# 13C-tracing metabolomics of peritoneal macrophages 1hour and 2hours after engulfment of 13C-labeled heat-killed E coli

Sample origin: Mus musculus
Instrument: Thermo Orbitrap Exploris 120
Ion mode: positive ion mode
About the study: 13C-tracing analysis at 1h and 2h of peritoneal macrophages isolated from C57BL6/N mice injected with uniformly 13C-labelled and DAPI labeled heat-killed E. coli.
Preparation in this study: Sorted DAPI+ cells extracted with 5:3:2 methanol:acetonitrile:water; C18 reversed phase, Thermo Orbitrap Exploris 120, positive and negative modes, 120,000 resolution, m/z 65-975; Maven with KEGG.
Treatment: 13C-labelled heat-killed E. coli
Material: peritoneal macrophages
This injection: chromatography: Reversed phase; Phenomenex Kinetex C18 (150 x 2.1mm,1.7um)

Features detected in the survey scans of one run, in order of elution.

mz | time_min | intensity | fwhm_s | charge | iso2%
103.087 | 2.15 | 1.6e5 | 2 | - | -
137.133 | 2.15 | 1.1e5 | 2 | - | -
413.288 | 2.15 | 1.1e5 | 2 | - | -
87.055 | 2.15 | 8.5e4 | 5 | - | -
821.525 | 2.15 | 8.0e4 | 2 | - | -
818.607 | 2.15 | 7.7e4 | 15 | - | -
816.569 | 2.16 | 3.0e5 | 2 | 1 | -
402.358 | 2.16 | 2.3e5 | 2 | 1 | -
153.127 | 2.16 | 4.8e4 | 3 | - | -
772.542 | 2.16 | 5.0e5 | 2 | 1 | -
733.472 | 2.16 | 2.3e5 | 2 | 1 | -
397.765 | 2.16 | 2.2e5 | 2 | 2 | -
777.497 | 2.16 | 1.4e5 | 2 | 1 | -
395.288 | 2.16 | 1.2e5 | 1 | 2 | -
250.119 | 2.16 | 1.1e5 | 1 | - | -
353.294 | 2.16 | 7.7e4 | 19 | - | -
200.201 | 2.16 | 5.3e4 | 5 | - | -
773.625 | 2.16 | 5.2e4 | 2 | - | -
728.517 | 2.16 | 9.0e5 | 2 | 1 | 10
212.201 | 2.16 | 2.4e5 | 2 | - | -
820.622 | 2.16 | 8.5e4 | 22 | - | -
342.278 | 2.16 | 8.2e4 | 18 | - | -
371.228 | 2.16 | 5.7e4 | 2 | - | -
838.559 | 2.16 | 4.7e4 | 17 | - | -
684.490 | 2.17 | 1.0e6 | 2 | 1 | 9
502.293 | 2.17 | 7.2e5 | 2 | 1 | -
101.071 | 2.17 | 6.4e5 | 4 | - | -
689.445 | 2.17 | 3.4e5 | 2 | 1 | -
286.310 | 2.17 | 1.2e5 | 5 | - | -
283.175 | 2.17 | 1.1e5 | 4 | - | -
524.275 | 2.17 | 9.8e4 | 2 | - | -
327.201 | 2.17 | 7.9e4 | 3 | - | -
645.419 | 2.17 | 4.2e5 | 2 | 1 | -
408.293 | 2.17 | 1.9e5 | 2 | 1 | -
822.524 | 2.17 | 7.2e4 | 5 | - | -
774.636 | 2.17 | 4.5e4 | 6 | - | -
819.610 | 2.17 | 4.5e4 | 11 | - | -
370.368 | 2.18 | 1.7e5 | 2 | - | -
478.293 | 2.18 | 1.1e5 | 2 | - | -
191.143 | 2.18 | 1.0e5 | 2 | - | -
239.149 | 2.18 | 8.4e4 | 4 | - | -
71.163 | 2.18 | 6.5e4 | 2 | - | -
703.614 | 2.18 | 4.5e4 | 3 | - | -
624.469 | 2.18 | 4.0e4 | 1 | - | -
99.056 | 2.18 | 1.0e6 | 2 | - | -
126.103 | 2.18 | 6.4e5 | 2 | - | -
128.118 | 2.18 | 6.2e5 | 2 | - | -
140.082 | 2.18 | 4.8e5 | 4 | - | -
601.393 | 2.18 | 4.6e5 | 2 | 1 | -
836.617 | 2.18 | 1.1e5 | 54 | - | -
235.133 | 2.18 | 9.3e4 | 2 | - | -
86.080 | 2.18 | 7.9e4 | 5 | - | -
66.271 | 2.18 | 7.2e4 | 1 | - | -
382.333 | 2.18 | 4.9e4 | 12 | - | -
169.108 | 2.18 | 4.5e4 | 2 | - | -
332.331 | 2.19 | 5.9e5 | 3 | 1 | -
557.366 | 2.19 | 4.5e5 | 2 | 1 | -
637.469 | 2.19 | 3.0e5 | 4 | 2 | -
288.253 | 2.19 | 1.5e5 | 1 | - | -
639.947 | 2.19 | 1.2e5 | 4 | 2 | -
742.574 | 2.19 | 1.1e5 | 10 | - | -
337.235 | 2.19 | 6.0e4 | 3 | - | -
428.373 | 2.19 | 5.5e4 | 2 | - | -
112.520 | 2.19 | 5.5e4 | 2 | - | -
528.309 | 2.19 | 5.1e4 | 2 | - | -
195.123 | 2.19 | 5.0e4 | 3 | - | -
469.314 | 2.19 | 3.8e5 | 2 | 1 | -
513.340 | 2.19 | 3.8e5 | 2 | 1 | -
183.080 | 2.19 | 2.0e5 | 2 | - | -
425.287 | 2.19 | 1.7e5 | 2 | - | -
835.606 | 2.19 | 1.1e5 | 35 | - | -
657.325 | 2.19 | 5.9e4 | 4 | - | -
464.358 | 2.20 | 8.1e5 | 2 | 1 | -
744.590 | 2.20 | 3.4e5 | 26 | - | -
554.288 | 2.20 | 1.9e5 | 2 | 1 | -
376.306 | 2.20 | 1.8e5 | 2 | 1 | -
638.472 | 2.20 | 1.0e5 | 4 | - | -
381.261 | 2.20 | 1.0e5 | 2 | - | -
337.105 | 2.20 | 7.1e4 | 2 | - | -
397.333 | 2.20 | 5.3e4 | 14 | - | -
249.182 | 2.20 | 4.7e4 | 2 | - | -
401.762 | 2.20 | 4.1e4 | 4 | - | -
420.332 | 2.20 | 4.6e5 | 2 | 1 | -
307.188 | 2.20 | 1.9e5 | 2 | - | -
302.233 | 2.20 | 9.0e4 | 3 | - | -
227.201 | 2.20 | 5.4e4 | 2 | - | -
285.206 | 2.20 | 5.1e4 | 1 | - | -
253.216 | 2.20 | 4.3e4 | 4 | - | -
414.358 | 2.20 | 1.0e5 | 2 | - | -
231.232 | 2.20 | 8.7e4 | 1 | - | -
368.301 | 2.20 | 6.2e4 | 2 | - | -
369.352 | 2.20 | 4.7e4 | 3 | - | -
452.322 | 2.20 | 4.1e4 | 5 | - | -
110.522 | 2.21 | 1.7e5 | 2 | - | -
299.258 | 2.21 | 1.4e5 | 1 | - | -
568.340 | 2.21 | 1.2e5 | 2 | 1 | -
281.248 | 2.21 | 1.2e5 | 3 | - | -
787.605 | 2.21 | 2.7e5 | 47 | - | -
193.122 | 2.21 | 2.2e5 | 2 | - | -
720.591 | 2.21 | 2.2e5 | 22 | - | -
149.060 | 2.21 | 9.6e4 | 2 | - | -
700.528 | 2.21 | 6.5e4 | 21 | - | -
99.014 | 2.21 | 5.8e4 | 14 | - | -
763.628 | 2.21 | 4.6e4 | 18 | - | -
680.481 | 2.22 | 9.6e5 | 13 | 1 | 10
663.454 | 2.22 | 7.1e5 | 14 | 1 | -
685.436 | 2.22 | 6.0e5 | 14 | 1 | 11
814.689 | 2.22 | 4.6e5 | 24 | - | -
830.569 | 2.22 | 3.8e5 | 21 | 1 | -
615.957 | 2.22 | 2.8e5 | 4 | - | -
788.618 | 2.22 | 2.7e5 | 26 | 1 | -
716.523 | 2.22 | 2.6e5 | 18 | 1 | -
81.395 | 2.22 | 2.5e5 | 21 | - | -
770.607 | 2.22 | 2.4e5 | 34 | - | -
812.673 | 2.22 | 1.9e5 | 22 | - | -
606.304 | 2.22 | 1.8e5 | 5 | 1 | -
201.185 | 2.22 | 1.7e5 | 2 | - | -
745.594 | 2.22 | 1.6e5 | 41 | - | -
81.507 | 2.22 | 9.5e4 | 20 | - | -
81.619 | 2.22 | 9.3e4 | 45 | - | -
740.047 | 2.22 | 7.6e4 | 22 | - | -
574.252 | 2.22 | 6.0e4 | 2 | - | -
90.067 | 2.22 | 5.7e4 | 26 | - | -
710.518 | 2.22 | 5.1e4 | 19 | - | -
269.211 | 2.22 | 4.6e4 | 6 | - | -
75.609 | 2.22 | 4.4e4 | 3 | - | -
84.621 | 2.22 | 4.3e4 | 20 | - | -
552.270 | 2.22 | 2.5e5 | 2 | 1 | -
110.522 | 2.22 | 2.0e5 | 1 | - | -
112.520 | 2.22 | 8.2e4 | 1 | - | -
182.009 | 2.22 | 7.6e4 | 1 | - | -
494.324 | 2.22 | 6.7e4 | 3 | - | -
149.023 | 2.22 | 6.5e4 | 1 | - | -
327.271 | 2.22 | 6.1e4 | 16 | - | -
96.056 | 2.22 | 5.7e4 | 12 | - | -
385.333 | 2.22 | 4.6e4 | 4 | - | -
280.097 | 2.22 | 4.4e4 | 11 | - | -
354.932 | 2.22 | 4.1e4 | 6 | - | -
746.607 | 2.23 | 3.3e5 | 24 | - | -
617.933 | 2.23 | 1.7e5 | 4 | 2 | -
746.571 | 2.23 | 1.4e5 | 32 | - | -
750.624 | 2.23 | 5.9e4 | 23 | - | -
776.558 | 2.23 | 5.4e4 | 5 | - | -
702.544 | 2.23 | 5.0e4 | 5 | - | -
758.062 | 2.23 | 4.4e4 | 7 | - | -
718.539 | 2.23 | 6.5e5 | 26 | - | -
615.455 | 2.23 | 4.2e5 | 4 | 1 | -
774.542 | 2.23 | 3.5e5 | 28 | - | -
742.539 | 2.23 | 1.7e5 | 16 | 1 | -
281.295 | 2.23 | 1.5e5 | 6 | - | -
771.610 | 2.23 | 1.3e5 | 26 | - | -
84.510 | 2.23 | 1.1e5 | 34 | - | -
80.615 | 2.23 | 8.6e4 | 15 | - | -
393.740 | 2.23 | 7.7e4 | 6 | - | -
665.461 | 2.23 | 7.5e4 | 16 | - | -
740.550 | 2.23 | 6.0e4 | 9 | - | -
748.620 | 2.23 | 5.8e4 | 6 | - | -
372.347 | 2.23 | 4.8e4 | 3 | - | -
520.340 | 2.23 | 4.5e4 | 2 | - | -
786.601 | 2.24 | 5.3e5 | 51 | - | -
122.071 | 2.24 | 2.7e5 | 2 | - | -
736.577 | 2.24 | 2.3e5 | 44 | 1 | -
440.410 | 2.24 | 7.4e4 | 2 | - | -
743.577 | 2.24 | 6.7e4 | 28 | - | -
837.620 | 2.24 | 5.7e4 | 40 | - | -
407.756 | 2.24 | 5.0e4 | 7 | - | -
792.554 | 2.24 | 4.5e4 | 5 | - | -
165.077 | 2.24 | 4.3e4 | 2 | - | -
87.092 | 2.24 | 7.6e5 | 2 | - | -
111.092 | 2.24 | 5.2e5 | 6 | - | -
726.535 | 2.24 | 4.4e5 | 16 | 1 | -
112.087 | 2.24 | 4.1e5 | 8 | - | -
165.113 | 2.24 | 2.1e5 | 4 | - | -
137.082 | 2.24 | 8.6e4 | 5 | - | -
463.415 | 2.24 | 7.5e4 | 19 | - | -
702.214 | 2.24 | 7.5e4 | 4 | 1 | -
814.634 | 2.24 | 7.2e4 | 20 | - | -
813.611 | 2.24 | 5.4e4 | 14 | - | -
707.500 | 2.24 | 4.3e4 | 2 | - | -
779.579 | 2.25 | 3.9e5 | 27 | - | -
506.288 | 2.25 | 1.8e5 | 2 | 1 | -
556.303 | 2.25 | 1.0e5 | 2 | 1 | -
407.346 | 2.25 | 2.6e5 | 22 | - | -
167.129 | 2.25 | 2.4e5 | 4 | - | -
238.217 | 2.25 | 1.6e5 | 2 | - | -
179.093 | 2.25 | 1.6e5 | 6 | - | -
747.575 | 2.25 | 8.3e4 | 20 | - | -
127.087 | 2.25 | 5.3e4 | 5 | - | -
194.140 | 2.25 | 1.3e5 | 4 | - | -
354.285 | 2.25 | 8.6e4 | 12 | - | -
160.074 | 2.25 | 6.3e4 | 7 | - | -
703.615 | 2.25 | 4.3e4 | 2 | - | -
516.447 | 2.25 | 4.1e4 | 4 | - | -
778.575 | 2.26 | 7.6e5 | 26 | - | -
593.442 | 2.26 | 6.5e5 | 3 | 2 | -
708.512 | 2.26 | 3.4e5 | 19 | - | -
80.504 | 2.26 | 2.1e5 | 16 | - | -
812.608 | 2.26 | 1.9e5 | 33 | - | -
780.588 | 2.26 | 1.4e5 | 37 | - | -
544.340 | 2.26 | 1.2e5 | 5 | - | -
